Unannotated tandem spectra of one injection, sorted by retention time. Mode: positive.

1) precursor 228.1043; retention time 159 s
STRONG [above 33% of base peak]: 141.0651
MEDIUM [8-33%]: 140.0719, 167.0851, 202.9660, 211.0712, 212.0703
WEAK [below 8%]: 114.0441, 139.0816, 142.0723, 153.0773, 166.9473, 169.0602, 170.0621, 172.1020, 180.9324, 184.9528, 185.1335, 214.1328

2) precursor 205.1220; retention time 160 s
STRONG [above 33% of base peak]: 100.0757, 150.9788
MEDIUM [8-33%]: 130.0865, 142.0854, 168.9891, 186.9998
WEAK [below 8%]: 96.0798, 98.0640, 101.0786, 107.9773, 108.0815, 127.0457, 131.0910, 141.1036, 143.0710, 145.0741, 180.1096

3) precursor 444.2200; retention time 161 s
STRONG [above 33% of base peak]: 129.0987, 130.0872, 130.1074, 147.1105, 186.1207, 204.1335, 213.0885, 241.0833
MEDIUM [8-33%]: 148.1170, 171.0803, 187.1027, 195.0776, 205.1440, 223.0730, 244.1203, 255.1025, 315.1668, 333.1757

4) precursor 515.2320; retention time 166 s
STRONG [above 33% of base peak]: 112.0840, 155.0448, 205.0763, 215.1106, 283.1527, 294.1138, 311.1395, 368.1644, 386.1768
MEDIUM [8-33%]: 115.0855, 152.0766, 170.0409, 172.0775, 175.0719, 254.0386, 351.1358, 387.1796, 409.1019

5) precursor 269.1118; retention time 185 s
STRONG [above 33% of base peak]: 110.0711, 148.0885, 165.0769, 193.1089, 211.1080, 221.1019
MEDIUM [8-33%]: 95.0620, 122.0714, 123.0770, 132.1010, 141.0658, 149.0932, 165.1079, 166.0580, 196.0905, 212.1053, 239.1501, 267.1374

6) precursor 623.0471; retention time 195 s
STRONG [above 33% of base peak]: 477.9901, 540.0065, 558.0170
MEDIUM [8-33%]: 289.9449, 331.9565, 351.9623, 393.9721, 413.9767, 415.9748, 455.9890, 475.9948, 541.0126
WEAK [below 8%]: 287.9478, 291.9395, 353.9552, 373.9680, 395.9689, 457.9861

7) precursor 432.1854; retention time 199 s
STRONG [above 33% of base peak]: 189.0858
MEDIUM [8-33%]: 127.0850, 145.0646, 173.0550, 190.0834, 231.0969, 344.1670
WEAK [below 8%]: 138.0559, 162.2134, 165.0838, 166.1023, 188.0813, 227.1046, 232.0963, 239.1098, 269.1538, 387.2018, 388.1991

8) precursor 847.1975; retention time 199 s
STRONG [above 33% of base peak]: 226.1550
MEDIUM [8-33%]: 209.1279, 227.1572

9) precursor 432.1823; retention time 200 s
STRONG [above 33% of base peak]: 189.0865
MEDIUM [8-33%]: 145.0581, 173.0562, 190.0855, 198.0793, 231.1019, 237.1070, 357.1396, 387.1961, 388.2018
WEAK [below 8%]: 110.0723, 127.1002, 141.0997, 174.0646, 241.1364, 258.1507, 260.1318, 329.1558

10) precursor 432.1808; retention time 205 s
STRONG [above 33% of base peak]: 189.0883
MEDIUM [8-33%]: 145.0582, 173.0582, 190.0920, 260.1176
WEAK [below 8%]: 112.0906, 125.1027, 134.0671, 153.0912, 174.0540, 185.0941, 198.0918, 199.0728, 211.0803, 218.0872, 231.1032, 244.0907, 286.1170

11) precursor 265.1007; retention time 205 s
STRONG [above 33% of base peak]: 165.0434, 175.0288, 193.0423
MEDIUM [8-33%]: 120.9833, 130.0294, 130.1048, 147.0352, 148.0325, 176.0291, 183.0580, 194.0510, 211.0493, 247.0504, 257.1622
WEAK [below 8%]: 127.0955, 182.0291, 210.1105, 262.9357

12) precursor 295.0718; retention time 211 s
STRONG [above 33% of base peak]: 159.0287
MEDIUM [8-33%]: 109.0612, 130.0479, 136.0734, 148.0765, 151.0519, 163.1118, 254.1676
WEAK [below 8%]: 123.0794, 147.0795, 153.1128, 158.9616, 161.0950, 163.0393, 165.9986, 175.0483, 242.0522, 276.1616

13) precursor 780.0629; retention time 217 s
STRONG [above 33% of base peak]: 159.0260
MEDIUM [8-33%]: 127.0425, 250.0447, 448.1344, 644.0153
WEAK [below 8%]: 160.0304, 218.1574, 268.0528, 287.1333, 319.1427, 345.1329, 367.9846, 384.0660, 402.2480, 432.6881, 516.5510, 520.2139, 645.4552

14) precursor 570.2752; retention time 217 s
STRONG [above 33% of base peak]: 137.0470, 159.0305, 189.0856
MEDIUM [8-33%]: 112.0926, 115.0874, 135.9739, 159.0072, 240.1413, 251.1054, 266.1165, 268.1294, 268.1566, 298.1796, 303.1825, 308.1315, 317.1785, 325.1503, 414.1795

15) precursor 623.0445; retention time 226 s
STRONG [above 33% of base peak]: 477.9901, 540.0065, 558.0156
MEDIUM [8-33%]: 331.9556, 351.9608, 393.9723, 413.9778, 415.9732, 455.9867, 475.9938, 541.0118
WEAK [below 8%]: 269.9367, 287.9463, 289.9420, 333.9519, 395.9647, 457.9840, 478.9873

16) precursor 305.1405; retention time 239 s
STRONG [above 33% of base peak]: 142.0847
MEDIUM [8-33%]: 100.0408, 100.0764, 128.0680, 130.0862, 143.0943, 191.1072, 195.1116, 196.1152, 205.1183, 213.1212, 259.1291
WEAK [below 8%]: 114.0887, 115.0608, 116.1573, 133.9862, 156.0285, 175.1300

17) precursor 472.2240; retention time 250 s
STRONG [above 33% of base peak]: 112.0853, 124.0866, 148.0651, 170.0473, 181.1035, 187.0698, 205.0782, 209.0927, 251.1176, 268.1400, 343.1739
MEDIUM [8-33%]: 226.1210, 240.1434, 284.1152, 297.1612, 327.1468, 334.9861, 359.1545

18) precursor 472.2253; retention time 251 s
STRONG [above 33% of base peak]: 112.0870, 170.0411, 205.0803, 209.0918, 240.1413, 251.1190, 268.1409, 343.1719, 344.1752
MEDIUM [8-33%]: 102.0569, 115.0879, 159.0745, 187.0717, 215.1100, 223.1227, 226.1162, 280.1367, 344.1447

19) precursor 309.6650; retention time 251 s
STRONG [above 33% of base peak]: 136.0753
MEDIUM [8-33%]: 129.1050, 139.0898, 162.0331, 222.1210, 240.1353, 249.1071, 276.0874
WEAK [below 8%]: 129.0187, 184.0603, 193.0049, 201.1263, 210.0882, 210.9787, 219.8740, 260.1351, 278.9534, 287.1305

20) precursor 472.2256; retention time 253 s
STRONG [above 33% of base peak]: 148.0611, 205.0820, 209.0940, 251.1160, 268.1391, 343.1707
MEDIUM [8-33%]: 112.0863, 113.0705, 129.0657, 140.0809, 181.0946, 187.0685, 206.0866, 226.1173, 240.1427, 280.1404, 308.1309, 344.1501

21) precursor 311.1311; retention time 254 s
STRONG [above 33% of base peak]: 136.0760
MEDIUM [8-33%]: 129.1016, 135.0252, 153.0378, 178.0732, 240.1398, 250.9630
WEAK [below 8%]: 110.0573, 123.0618, 132.0830, 137.0741, 140.0921, 144.0520, 156.1133, 174.1085, 211.9987, 212.8514, 279.1478

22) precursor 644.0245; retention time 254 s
STRONG [above 33% of base peak]: 112.0851, 180.9646, 189.0912, 203.0752, 263.0601, 272.0656, 277.8769, 322.1378, 339.0331, 341.9883, 364.9039, 401.0089, 408.4970, 441.9209, 467.3797, 477.1518, 494.2141, 596.1967

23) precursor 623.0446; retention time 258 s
STRONG [above 33% of base peak]: 477.9893, 540.0062, 558.0155
MEDIUM [8-33%]: 331.9533, 351.9608, 393.9711, 413.9754, 415.9738, 455.9871, 475.9933, 541.0067
WEAK [below 8%]: 287.9460, 289.9456, 290.9267, 373.9635, 395.9671, 457.9850, 478.9965

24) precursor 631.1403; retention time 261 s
STRONG [above 33% of base peak]: 175.0242
MEDIUM [8-33%]: 176.0285, 193.0327, 391.9219, 628.3266
WEAK [below 8%]: 205.0840, 223.8669, 290.9764, 325.0121, 387.0299, 428.2309, 444.1927, 465.1895, 477.9391, 546.1631, 558.5660, 594.2340, 622.2413

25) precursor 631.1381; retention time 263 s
STRONG [above 33% of base peak]: 175.0223
MEDIUM [8-33%]: 153.0408, 193.0317
WEAK [below 8%]: 102.0555, 147.0750, 154.0415, 166.0972, 176.0263, 189.0309, 194.0394, 245.0203, 252.0504, 379.0428, 427.9745, 535.5112, 549.2598, 574.1910, 629.2480

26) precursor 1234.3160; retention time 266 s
STRONG [above 33% of base peak]: 153.0425, 170.0670, 305.0717, 327.0561
MEDIUM [8-33%]: 306.0832, 322.1033, 457.1091
WEAK [below 8%]: 154.0394, 193.0285, 323.1044, 378.0172, 511.5230, 558.4709, 578.2526, 615.0977, 631.1083, 700.1581, 746.8697

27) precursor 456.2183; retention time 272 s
STRONG [above 33% of base peak]: 189.0876, 286.1389
MEDIUM [8-33%]: 127.0813, 143.0793, 155.0802, 171.0758, 190.0922, 268.1290, 280.1242, 287.1459, 343.1638, 456.2164
WEAK [below 8%]: 154.0453, 183.0784, 236.0754, 255.9753, 269.1310, 307.1447

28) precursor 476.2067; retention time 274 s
STRONG [above 33% of base peak]: 187.1085, 227.0659
MEDIUM [8-33%]: 133.0620, 182.0419, 215.1004, 244.0909, 275.1364
WEAK [below 8%]: 128.0725, 152.0716, 181.0567, 188.1069, 196.0805, 199.0726, 207.1038, 245.0941, 249.0725, 258.1220, 393.0791

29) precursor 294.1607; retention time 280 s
STRONG [above 33% of base peak]: 202.1231, 212.1296, 230.1398, 258.1353, 275.1381, 276.1430
MEDIUM [8-33%]: 109.0753, 130.1079, 136.0736, 169.0907, 203.1236, 212.1026, 219.0744, 231.1369, 247.1407, 248.1420, 259.0628, 277.1371

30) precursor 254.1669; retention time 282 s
STRONG [above 33% of base peak]: 167.1171, 194.1293, 195.1121
MEDIUM [8-33%]: 98.0615, 125.0699, 168.1190, 196.1122, 237.1331
WEAK [below 8%]: 110.0721, 122.0981, 150.0880, 153.0656, 165.1017, 166.1337, 177.1043, 196.1525, 209.1381, 220.1054

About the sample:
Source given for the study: Colostethus panamansis
Acquired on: maXis
Study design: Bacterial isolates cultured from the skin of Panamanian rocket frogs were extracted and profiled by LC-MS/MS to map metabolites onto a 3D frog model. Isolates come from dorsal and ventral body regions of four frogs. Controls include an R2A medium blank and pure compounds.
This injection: medium: R2A broth; setting: ventral skin; extract: ethyl acetate
Study: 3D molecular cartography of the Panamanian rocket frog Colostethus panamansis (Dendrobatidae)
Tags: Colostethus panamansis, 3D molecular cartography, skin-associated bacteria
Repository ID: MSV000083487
